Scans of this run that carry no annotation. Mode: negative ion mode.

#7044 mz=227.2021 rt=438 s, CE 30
strong (>30%): 227.2022

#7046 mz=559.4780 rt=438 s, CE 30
strong (>30%): 227.2021
medium (5-30%): 228.2056

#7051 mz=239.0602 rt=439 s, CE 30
strong (>30%): 223.0289
medium (5-30%): 224.0293 91.0224

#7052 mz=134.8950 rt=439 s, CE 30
strong (>30%): 134.8951
weak (<5%): 134.8680 134.9221 134.9401 134.9158

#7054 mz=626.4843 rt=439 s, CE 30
strong (>30%): 626.4880
weak (<5%): 518.3009 409.2057 408.2188 609.3592 490.2661 543.2805 557.3252 491.2490 405.1699 407.1869 116.9294 271.0612 558.3115

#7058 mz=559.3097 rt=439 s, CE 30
strong (>30%): 227.2023

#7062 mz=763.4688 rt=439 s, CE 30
strong (>30%): 116.9289 277.2180
medium (5-30%): 627.5221 505.2586 425.1979 231.2121 152.9962 96.9700 269.2485 117.9293 585.2996 255.2335
weak (<5%): 381.2087 278.2218

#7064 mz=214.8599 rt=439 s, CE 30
strong (>30%): 197.8571 214.8597
medium (5-30%): 116.9289 114.9348 134.0074

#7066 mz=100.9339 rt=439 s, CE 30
strong (>30%): 100.9339
weak (<5%): 73.0298

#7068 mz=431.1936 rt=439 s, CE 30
strong (>30%): 431.1939
medium (5-30%): 178.9116 413.1845 162.9169 177.9029
weak (<5%): 179.9168 160.9019 293.1320 316.6777 371.7314

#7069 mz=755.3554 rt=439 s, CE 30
strong (>30%): 339.3274 152.9962 279.2337
medium (5-30%): 116.9289 475.3200 493.3309
weak (<5%): 340.3307 585.2960 584.3036 586.2997 423.4228

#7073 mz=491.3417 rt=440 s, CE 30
strong (>30%): 433.2643
medium (5-30%): 434.2664

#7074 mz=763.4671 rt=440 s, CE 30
strong (>30%): 116.9289 277.2179
medium (5-30%): 627.5213 505.2583 152.9964 231.2121 425.1989 96.9699 269.2501 227.0336 381.2083 585.2994 117.9295
weak (<5%): 507.1125

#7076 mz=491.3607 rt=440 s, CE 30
strong (>30%): 433.2641
medium (5-30%): 434.2662

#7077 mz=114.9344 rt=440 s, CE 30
strong (>30%): 114.9344
weak (<5%): 97.9316

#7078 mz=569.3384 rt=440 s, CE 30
strong (>30%): 391.2350
medium (5-30%): 392.2375
weak (<5%): 523.3326 505.3230

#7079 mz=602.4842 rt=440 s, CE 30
strong (>30%): 602.4836
weak (<5%): 66.9441 67.0555 512.1705

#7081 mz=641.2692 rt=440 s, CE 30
strong (>30%): 116.9289
medium (5-30%): 463.2748 505.3225
weak (<5%): 117.9289

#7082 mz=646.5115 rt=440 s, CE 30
strong (>30%): 646.5110
medium (5-30%): 628.5253 627.5220
weak (<5%): 96.9605 255.2338 469.2122 629.5231 583.3039 514.1686 152.9965 408.1931 116.9293 391.2327 241.2186

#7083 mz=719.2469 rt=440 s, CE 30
strong (>30%): 116.9289 253.2179 255.2336
medium (5-30%): 241.2182 267.2342 682.6376 152.9963
weak (<5%): 227.2005 117.9288 281.2499 628.5264 239.2032

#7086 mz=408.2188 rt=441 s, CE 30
strong (>30%): 408.2197
medium (5-30%): 273.0770 272.0942 311.1560 339.1509 312.1376
weak (<5%): 284.1426 340.1343 381.2086 391.2315 229.0387 310.1476 297.1141 338.1170

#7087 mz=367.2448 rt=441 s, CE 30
strong (>30%): 298.1229 231.0674 270.1263 283.0992
medium (5-30%): 283.2662 113.1209 59.9621

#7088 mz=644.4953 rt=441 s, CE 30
strong (>30%): 644.4940
weak (<5%): 512.1717 627.5235 116.9285 511.1683 407.1864 513.1646 378.2706 376.2534 425.1974

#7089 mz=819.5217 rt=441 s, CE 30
strong (>30%): 819.5203
medium (5-30%): 225.0081
weak (<5%): 91.0599 90.9488 116.9288 226.0121 538.2789 277.2185 227.0046 164.9862 562.2789 539.2776 281.2491 563.2803

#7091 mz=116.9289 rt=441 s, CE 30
strong (>30%): 116.9289
weak (<5%): 99.9261

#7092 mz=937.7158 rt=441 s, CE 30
strong (>30%): 116.9290
medium (5-30%): 279.2341 100.9343 526.1880 627.2537 541.2106
weak (<5%): 269.2498 749.4695 495.2964 397.1375 241.2182 673.4277 281.2484 604.9445

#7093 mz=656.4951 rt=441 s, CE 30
strong (>30%): 656.4941
weak (<5%): 72.9454 390.2684 375.2230 390.9653 391.9672 389.9689 506.0567 116.9286 73.0568 80.9653

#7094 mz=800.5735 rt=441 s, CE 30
strong (>30%): 116.9289
medium (5-30%): 117.9292 408.2195 406.2027

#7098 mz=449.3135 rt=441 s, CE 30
strong (>30%): 271.0331 353.3414 391.2190 96.9601 84.0460 54.0508 101.9659

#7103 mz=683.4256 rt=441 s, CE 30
strong (>30%): 505.3220
medium (5-30%): 383.3538 506.3245 426.3971 438.3961 337.3484
weak (<5%): 255.2335 267.2325 382.3707 427.4019 384.3563 75.9469 96.9601

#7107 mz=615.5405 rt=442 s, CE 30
strong (>30%): 283.2650
medium (5-30%): 396.1946 284.2687 411.2096 410.2078
weak (<5%): 412.1917

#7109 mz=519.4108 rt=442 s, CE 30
strong (>30%): 519.4099
medium (5-30%): 341.0745
weak (<5%): 383.1196 96.9603 97.9821 449.7121 183.7862 178.2247 90.0541 449.8705 220.7617 460.4642 222.8311

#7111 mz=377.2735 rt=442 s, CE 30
strong (>30%): 91.6235 84.0083 168.6884 206.0023 119.7001 81.6810

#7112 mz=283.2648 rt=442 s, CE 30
strong (>30%): 283.2650

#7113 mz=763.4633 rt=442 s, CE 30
strong (>30%): 116.9289 277.2180 505.2589
medium (5-30%): 627.5233 231.2124 152.9960 425.1987 227.0332 275.2027 96.9698 585.2979 269.2502 278.2219
weak (<5%): 117.9294

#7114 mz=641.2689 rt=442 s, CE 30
strong (>30%): 511.1690 116.9289
medium (5-30%): 117.9290 407.1855 464.2765 512.1711 506.3222 465.2736 381.2072 271.0617 507.3240 625.2515 574.2920 505.3248

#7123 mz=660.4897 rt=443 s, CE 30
strong (>30%): 660.4922
medium (5-30%): 511.1687 96.9604 116.9290 529.1826
weak (<5%): 407.1870 425.1994 110.9856 381.2089 271.0612 255.2335 525.2498 78.9594 241.2184

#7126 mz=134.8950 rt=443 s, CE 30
strong (>30%): 134.8951
weak (<5%): 102.9299

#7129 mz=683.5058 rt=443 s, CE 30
strong (>30%): 683.5061 505.3219
medium (5-30%): 506.3236 383.3537
weak (<5%): 75.9458 426.3969 96.9604 438.3948 120.9719 337.3498 417.2813 267.2334 384.3569 255.2329

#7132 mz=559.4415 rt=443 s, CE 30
strong (>30%): 559.4413
weak (<5%): 227.2024 391.2346

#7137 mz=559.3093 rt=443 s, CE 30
strong (>30%): 227.2023 391.2362

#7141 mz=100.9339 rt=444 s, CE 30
strong (>30%): 100.9339
weak (<5%): 73.0298

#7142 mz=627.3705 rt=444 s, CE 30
strong (>30%): 627.3759
medium (5-30%): 80.9655 407.1868
weak (<5%): 409.2023 491.2500 558.3041 337.1129 323.0928 408.2199 271.0625 518.3081 544.5143 609.3634 423.1856

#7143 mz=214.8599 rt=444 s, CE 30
strong (>30%): 214.8599 197.8571
medium (5-30%): 116.9288 114.9343 134.0072
weak (<5%): 198.8572

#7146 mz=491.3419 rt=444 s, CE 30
strong (>30%): 433.2642
medium (5-30%): 434.2662

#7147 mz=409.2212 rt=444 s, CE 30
strong (>30%): 273.0772 312.1371
medium (5-30%): 284.1424 340.1313 274.0812 272.0949
weak (<5%): 311.1219 391.2372 269.1193 297.1142

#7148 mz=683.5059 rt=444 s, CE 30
strong (>30%): 683.5058
medium (5-30%): 506.3235 505.3218 120.9716 76.0582
weak (<5%): 75.9468 95.9763 417.2788 507.3223 96.9601 418.2851 666.4968 384.3566 427.3998

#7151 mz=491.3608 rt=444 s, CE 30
strong (>30%): 433.2641
medium (5-30%): 434.2662

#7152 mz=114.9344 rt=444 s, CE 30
strong (>30%): 114.9345
weak (<5%): 97.9317

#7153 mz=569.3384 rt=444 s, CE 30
strong (>30%): 391.2351
medium (5-30%): 392.2372
weak (<5%): 523.3331

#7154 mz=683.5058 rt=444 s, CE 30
strong (>30%): 683.5059
medium (5-30%): 506.3238 505.3223 120.9717 95.9763
weak (<5%): 76.0582 417.2803 75.9468 507.3214 384.3589 96.9605 418.2787 353.3438 665.4962

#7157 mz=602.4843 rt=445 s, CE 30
strong (>30%): 602.4839
medium (5-30%): 241.2179
weak (<5%): 66.9441 333.2126 267.2331 512.1693 67.0553 334.2161 116.9287 361.2091

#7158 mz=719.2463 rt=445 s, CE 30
strong (>30%): 116.9289 253.2177 255.2335
medium (5-30%): 241.2180 267.2329 682.6352 152.9958
weak (<5%): 281.2482 628.5275 117.9292 227.2024 114.9345

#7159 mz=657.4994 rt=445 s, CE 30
strong (>30%): 657.4974
weak (<5%): 72.9455 73.0569 116.9291 79.9578 388.2533 80.9656 390.9651 392.9638 114.9340 390.2672 162.8139 209.7523 232.7671

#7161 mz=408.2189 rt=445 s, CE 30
strong (>30%): 408.2202 273.0775
medium (5-30%): 272.0938 312.1373 284.1420 311.1580 339.1540 340.1317
weak (<5%): 381.2069 323.0927 338.1154 297.1158 325.1101

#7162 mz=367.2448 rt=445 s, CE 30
strong (>30%): 231.0669 298.1223 283.2657 283.0979 270.1277 59.9239

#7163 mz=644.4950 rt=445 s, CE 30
strong (>30%): 644.4937
medium (5-30%): 512.1706 627.5223
weak (<5%): 116.9290 511.1670 407.1866 513.1660 334.2381 425.1970 227.2023 576.3088 556.4455 561.2850 283.2658

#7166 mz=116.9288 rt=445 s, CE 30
strong (>30%): 116.9289
weak (<5%): 99.9261

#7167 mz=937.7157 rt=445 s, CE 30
strong (>30%): 116.9289
medium (5-30%): 682.6379 241.2183 279.2331 100.9342 269.2503 99.9261 255.2338 383.3550 541.2090 683.6422
weak (<5%): 117.9299 426.3980 114.9346

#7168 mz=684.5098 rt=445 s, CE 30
strong (>30%): 684.5087
medium (5-30%): 506.3238 505.3218 120.9718
weak (<5%): 95.9764 76.0583 417.2817 75.9468 507.3239 384.3586 427.4013 383.3570 666.4958 439.4017

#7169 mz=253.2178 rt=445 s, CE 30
strong (>30%): 253.2179

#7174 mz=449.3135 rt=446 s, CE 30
strong (>30%): 271.0352 221.7082 60.6112 77.3896 71.0944 61.7764

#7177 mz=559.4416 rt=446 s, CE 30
strong (>30%): 383.1222
medium (5-30%): 96.9604 391.2373 180.8909 116.9287 227.2024 384.1228 79.9576 273.3176 139.1467

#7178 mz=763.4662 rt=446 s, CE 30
strong (>30%): 116.9288 277.2180
medium (5-30%): 505.2578 627.5223 231.2125 152.9964 425.1971 227.0339 269.2514 255.2330
weak (<5%): 585.3011 381.2074 275.2031 117.9291

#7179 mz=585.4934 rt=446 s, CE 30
strong (>30%): 253.2178
medium (5-30%): 61.9885 254.2213

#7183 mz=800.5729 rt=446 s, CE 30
strong (>30%): 116.9289
medium (5-30%): 117.9289 408.2184 406.2043
weak (<5%): 99.9260

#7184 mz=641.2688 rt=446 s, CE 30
strong (>30%): 511.1692 116.9289
medium (5-30%): 117.9289 512.1718 407.1864 271.0632 506.3260 464.2780 409.2028 283.2639 625.2531 118.9271 381.2073 465.2751

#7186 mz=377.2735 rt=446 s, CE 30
strong (>30%): 158.9742 76.4757 125.7806 124.8006 334.3026 58.1646 89.0937

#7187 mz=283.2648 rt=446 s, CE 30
strong (>30%): 283.2648
weak (<5%): 283.1819 283.3479 283.1562

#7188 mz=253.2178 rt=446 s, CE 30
strong (>30%): 253.2179
weak (<5%): 253.2867 253.1272

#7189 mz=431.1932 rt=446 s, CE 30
strong (>30%): 431.1939
medium (5-30%): 178.9116 413.1836 162.9166 177.9034
weak (<5%): 100.9336 205.9334 414.1860 78.1055

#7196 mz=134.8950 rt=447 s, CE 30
strong (>30%): 134.8951
weak (<5%): 134.8666 134.9166 134.9400 134.9217

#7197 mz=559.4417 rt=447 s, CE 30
strong (>30%): 383.1219
medium (5-30%): 96.9603 391.2341 251.0573 384.1199 227.2001 213.7948

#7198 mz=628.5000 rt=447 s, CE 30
strong (>30%): 628.4987
medium (5-30%): 461.0990 583.2989
weak (<5%): 409.2036 425.1989 407.1866 69.9463 575.1851 493.2631 582.5447 271.0614

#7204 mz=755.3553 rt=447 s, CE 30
strong (>30%): 339.3273 116.9289 152.9962 279.2336
medium (5-30%): 475.3206 585.2963 493.3306 584.3016
weak (<5%): 340.3300 586.3016 423.4213

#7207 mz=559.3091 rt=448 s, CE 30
strong (>30%): 62.1614 391.2350

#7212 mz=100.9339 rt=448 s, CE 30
strong (>30%): 100.9339
weak (<5%): 73.0295

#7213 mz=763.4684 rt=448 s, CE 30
strong (>30%): 116.9289 277.2180
medium (5-30%): 505.2585 627.5228 231.2122 152.9959 425.1983 269.2491 227.0334 630.5249
weak (<5%): 255.2332 585.2993 99.9264 117.9292

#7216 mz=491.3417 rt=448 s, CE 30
strong (>30%): 433.2642
medium (5-30%): 434.2661

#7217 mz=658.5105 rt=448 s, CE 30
strong (>30%): 658.5101
weak (<5%): 116.9288 253.2177 100.9337

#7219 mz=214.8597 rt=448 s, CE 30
strong (>30%): 197.8571 214.8599
medium (5-30%): 116.9287 114.9344 134.0074
weak (<5%): 197.8806

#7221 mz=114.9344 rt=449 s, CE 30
strong (>30%): 114.9344
weak (<5%): 97.9315

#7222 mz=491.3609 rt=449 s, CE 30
strong (>30%): 433.2641
medium (5-30%): 434.2659

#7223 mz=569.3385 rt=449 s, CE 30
strong (>30%): 391.2350
medium (5-30%): 392.2372
weak (<5%): 523.3334 505.3239

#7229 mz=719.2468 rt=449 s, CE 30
strong (>30%): 116.9288 253.2178
medium (5-30%): 255.2334 241.2178 267.2333 682.6360 117.9292
weak (<5%): 152.9959 683.6437 628.5254

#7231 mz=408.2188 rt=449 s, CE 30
strong (>30%): 273.0772 408.2203 312.1378
medium (5-30%): 284.1422 340.1324 272.0949 339.1508 273.1118
weak (<5%): 381.2108 311.1292 165.0499 94.0589 63.0522 338.1211

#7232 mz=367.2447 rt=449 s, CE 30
strong (>30%): 231.0673 298.1238 283.0985 203.0724
medium (5-30%): 283.2683 367.2440 220.2625 198.0257

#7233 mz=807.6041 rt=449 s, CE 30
strong (>30%): 391.2349
medium (5-30%): 283.2648 392.2375 523.3330 628.5251
weak (<5%): 629.5264 505.3207

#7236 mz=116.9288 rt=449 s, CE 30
strong (>30%): 116.9289
weak (<5%): 99.9261

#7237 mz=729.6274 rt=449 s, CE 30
strong (>30%): 283.2650
medium (5-30%): 284.2684
weak (<5%): 683.6401

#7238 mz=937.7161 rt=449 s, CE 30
strong (>30%): 116.9289
medium (5-30%): 388.9684 283.2652 654.6050 749.4530 503.0554 279.2342 99.9260 653.5951 241.2186 652.5948 100.9337 269.2493 253.2183

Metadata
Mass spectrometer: Thermo Orbitrap Exploris 120
Preparation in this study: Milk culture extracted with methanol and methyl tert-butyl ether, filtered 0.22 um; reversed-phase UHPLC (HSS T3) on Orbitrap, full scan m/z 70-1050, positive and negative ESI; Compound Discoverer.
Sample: method: negative ion mode; treatment: thermophilic isolate inoculated, 55 C for 48 hours; strain: isolate CR2; group: thermophile; material: sterilized milk culture
Data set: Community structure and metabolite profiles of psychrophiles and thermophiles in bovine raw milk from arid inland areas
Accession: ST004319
